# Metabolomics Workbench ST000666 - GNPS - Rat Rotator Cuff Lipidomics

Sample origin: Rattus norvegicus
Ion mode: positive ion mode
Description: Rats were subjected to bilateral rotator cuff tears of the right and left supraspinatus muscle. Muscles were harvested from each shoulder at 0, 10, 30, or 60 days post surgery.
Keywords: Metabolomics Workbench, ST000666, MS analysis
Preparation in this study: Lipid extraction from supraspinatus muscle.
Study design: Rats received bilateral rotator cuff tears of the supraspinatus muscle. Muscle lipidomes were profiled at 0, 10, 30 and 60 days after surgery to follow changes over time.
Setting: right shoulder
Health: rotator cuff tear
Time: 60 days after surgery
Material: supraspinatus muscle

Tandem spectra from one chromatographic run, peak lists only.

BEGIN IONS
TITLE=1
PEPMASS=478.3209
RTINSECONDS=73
195.0348 10
337.2742 71
434.2567 37
448.3419 135
449.2827 12
472.3419 175
476.8149 10
478.3210 999
END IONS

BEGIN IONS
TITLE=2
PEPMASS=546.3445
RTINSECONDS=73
184.0727 140
185.0764 65
385.2735 999
478.3195 158
526.2893 618
546.3438 352
END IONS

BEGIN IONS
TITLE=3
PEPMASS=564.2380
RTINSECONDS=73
184.0719 273
185.0783 84
186.0756 77
367.1906 61
385.2739 999
478.3192 221
503.1864 374
526.2916 643
528.3339 50
546.3463 660
564.2407 92
END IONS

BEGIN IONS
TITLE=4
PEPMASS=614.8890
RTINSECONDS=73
93.0096 46
184.0724 173
185.0750 92
195.0420 40
202.9745 41
294.9769 60
318.9186 48
367.1934 131
367.2044 57
385.2750 999
412.9202 63
434.2590 56
478.3169 231
503.1818 774
526.2919 589
546.2568 41
546.3459 815
546.3878 45
564.2358 155
614.8931 467
END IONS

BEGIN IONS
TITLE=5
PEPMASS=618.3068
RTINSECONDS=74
319.1968 116
320.9178 67
367.1903 120
385.2762 548
455.1853 80
478.3305 75
482.3212 73
499.2162 61
502.2606 93
503.1840 473
526.2943 408
546.3046 63
546.3486 525
558.2806 71
559.1712 139
564.2495 122
614.1768 60
614.4586 90
614.5052 86
614.8951 303
615.1783 168
618.3091 999
END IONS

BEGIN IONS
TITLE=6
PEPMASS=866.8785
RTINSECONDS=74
59.0633 185
385.2752 82
424.3488 41
478.3233 45
502.2573 48
503.1840 73
526.2915 92
546.3419 121
558.2821 106
559.1689 135
614.1943 59
614.8950 101
618.1805 899
618.3079 546
866.8776 999
END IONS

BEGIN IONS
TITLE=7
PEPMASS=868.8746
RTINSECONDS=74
59.0628 100
385.2679 49
502.2660 49
503.1825 59
526.2879 63
546.3503 80
558.2865 51
559.2145 43
614.8890 52
618.1816 477
618.3062 360
866.8777 999
868.8763 633
END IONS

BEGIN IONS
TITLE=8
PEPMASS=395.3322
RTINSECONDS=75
148.8922 67
176.1076 199
201.0438 100
219.0550 77
279.0948 42
295.0380 120
301.2878 43
312.1885 53
319.3008 53
325.2273 956
327.2563 110
337.1856 137
337.2270 46
337.3136 137
386.2745 134
386.2971 48
386.3277 999
END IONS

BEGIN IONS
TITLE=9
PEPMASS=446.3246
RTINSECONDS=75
387.2514 115
424.3424 999
428.3832 49
430.3496 48
446.3273 124
END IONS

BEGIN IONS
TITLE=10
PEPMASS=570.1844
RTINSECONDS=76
184.0732 507
337.2737 58
361.2744 295
424.3436 82
460.2174 47
483.2494 355
502.2935 228
542.3203 999
570.1812 548
END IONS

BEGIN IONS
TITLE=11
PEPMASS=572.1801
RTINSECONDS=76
184.0729 999
212.2366 128
361.2756 157
460.2153 112
462.2095 41
483.2513 233
502.2932 116
502.3286 42
542.3203 498
570.1818 597
570.3520 863
572.1817 917
END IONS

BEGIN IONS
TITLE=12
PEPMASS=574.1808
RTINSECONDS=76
184.0735 573
212.2363 134
361.2758 44
460.2160 108
462.2083 113
483.2521 56
502.2894 55
542.3211 361
570.1818 369
570.3579 426
572.1813 970
572.3363 999
574.1762 522
END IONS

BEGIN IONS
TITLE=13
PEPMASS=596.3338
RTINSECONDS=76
184.0727 819
212.2373 73
350.2473 42
361.2782 34
460.2162 45
462.2125 111
483.2588 54
502.2972 42
542.3173 100
542.3473 35
570.1817 199
570.3494 250
570.3890 36
572.1802 436
572.3350 418
572.3748 39
574.1786 512
574.3381 74
596.3344 999
END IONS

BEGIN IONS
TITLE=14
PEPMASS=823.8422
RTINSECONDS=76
172.9773 47
184.0738 681
212.2312 53
284.9426 55
392.9182 42
394.9128 108
460.2181 47
462.2170 47
486.9168 56
488.9025 51
542.3311 99
570.1828 100
570.3555 154
572.1818 313
572.3343 270
572.3635 40
574.1837 367
574.3480 57
596.3340 999
630.1970 72
806.8280 913
823.8523 193
END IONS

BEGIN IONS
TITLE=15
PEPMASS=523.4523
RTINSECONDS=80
184.0741 610
502.3297 155
520.3400 999
END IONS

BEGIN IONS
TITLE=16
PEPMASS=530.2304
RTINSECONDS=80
184.0733 149
203.1782 57
269.2266 47
389.2681 999
502.3259 120
520.3385 902
523.3482 133
530.2331 348
END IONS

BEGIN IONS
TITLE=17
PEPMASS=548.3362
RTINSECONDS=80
184.0724 399
526.3273 67
544.3375 999
548.3340 203
END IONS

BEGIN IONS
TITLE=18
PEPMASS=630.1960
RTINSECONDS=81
413.2679 999
544.3357 70
554.2841 680
557.1599 53
571.1712 58
572.3358 60
630.1882 970
END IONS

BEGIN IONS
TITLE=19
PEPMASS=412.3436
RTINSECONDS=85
218.0193 40
319.3038 73
332.3338 333
336.3280 59
339.2549 97
354.3397 201
355.3203 100
372.3454 173
398.3264 999
412.3416 478
END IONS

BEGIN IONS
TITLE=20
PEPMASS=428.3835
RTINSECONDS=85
59.0633 239
255.2326 57
267.1632 55
311.0169 46
332.3292 303
336.3231 55
339.2588 110
354.3427 88
372.3517 105
398.3258 999
412.3423 647
412.3957 53
428.3846 178
END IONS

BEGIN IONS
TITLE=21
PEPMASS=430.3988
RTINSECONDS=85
59.0632 999
255.2367 44
285.1684 70
332.3368 295
339.2581 54
354.3427 68
355.3440 69
372.0580 66
372.3476 79
398.3274 622
412.3392 477
428.3834 195
430.4000 749
END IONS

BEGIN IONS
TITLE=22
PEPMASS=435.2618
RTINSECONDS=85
59.0647 44
217.0189 45
269.0055 45
285.1750 98
314.9998 43
332.3329 200
339.2513 90
354.3431 46
372.0471 47
372.3449 133
398.2992 49
398.3286 480
412.3041 120
412.3403 355
428.3435 63
428.3792 131
430.3215 139
430.3614 139
430.3986 999
435.2617 506
END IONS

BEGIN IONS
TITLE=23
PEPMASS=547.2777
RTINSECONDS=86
184.0722 372
185.0763 78
365.2688 154
387.2899 999
404.2353 53
478.3270 81
487.0331 45
496.3398 759
506.2869 66
528.3100 534
528.3820 184
530.3783 137
547.2829 57
END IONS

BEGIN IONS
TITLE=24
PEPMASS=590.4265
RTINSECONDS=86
165.0914 22
177.1110 28
184.0729 170
185.0776 32
247.2039 23
291.2290 73
292.2401 27
335.2617 34
365.2676 32
387.2888 443
445.0161 45
447.2554 69
496.3379 304
510.3006 26
528.3093 254
528.3840 46
530.3755 78
547.2821 57
547.3613 224
547.3983 203
573.3962 207
590.4248 999
END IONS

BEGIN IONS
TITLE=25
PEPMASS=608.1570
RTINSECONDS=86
184.0716 52
247.2042 53
288.2453 48
291.2306 66
387.2905 222
447.2501 40
496.1987 37
496.3397 213
498.1881 85
528.3051 204
528.3867 38
530.3645 49
547.2831 53
547.3541 133
547.3860 94
547.4086 52
573.3970 324
590.3237 38
590.3677 39
590.4261 870
608.1553 999
END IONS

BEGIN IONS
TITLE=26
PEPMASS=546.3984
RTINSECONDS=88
165.0896 40
177.1113 41
184.0725 950
247.2067 44
291.2327 86
403.2321 108
528.3453 53
529.3719 466
546.3954 999
END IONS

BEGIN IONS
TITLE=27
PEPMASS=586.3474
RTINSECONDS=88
184.0723 474
291.2310 49
403.2312 64
528.3436 52
529.3723 353
546.3562 999
546.3966 713
586.3486 239
END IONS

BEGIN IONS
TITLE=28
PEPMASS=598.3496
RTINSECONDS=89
184.0731 796
528.3377 37
529.3737 180
537.1920 39
546.3568 564
546.3983 400
586.1605 34
586.3489 507
598.3491 999
END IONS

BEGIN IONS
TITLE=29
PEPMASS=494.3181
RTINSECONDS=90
300.2901 999
400.3419 120
441.3210 40
494.3169 124
END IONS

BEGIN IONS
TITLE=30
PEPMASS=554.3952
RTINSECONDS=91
184.0728 261
313.2739 103
413.2698 66
459.2471 440
478.3320 50
485.3451 79
496.3392 896
502.3718 134
518.3207 999
554.3953 55
END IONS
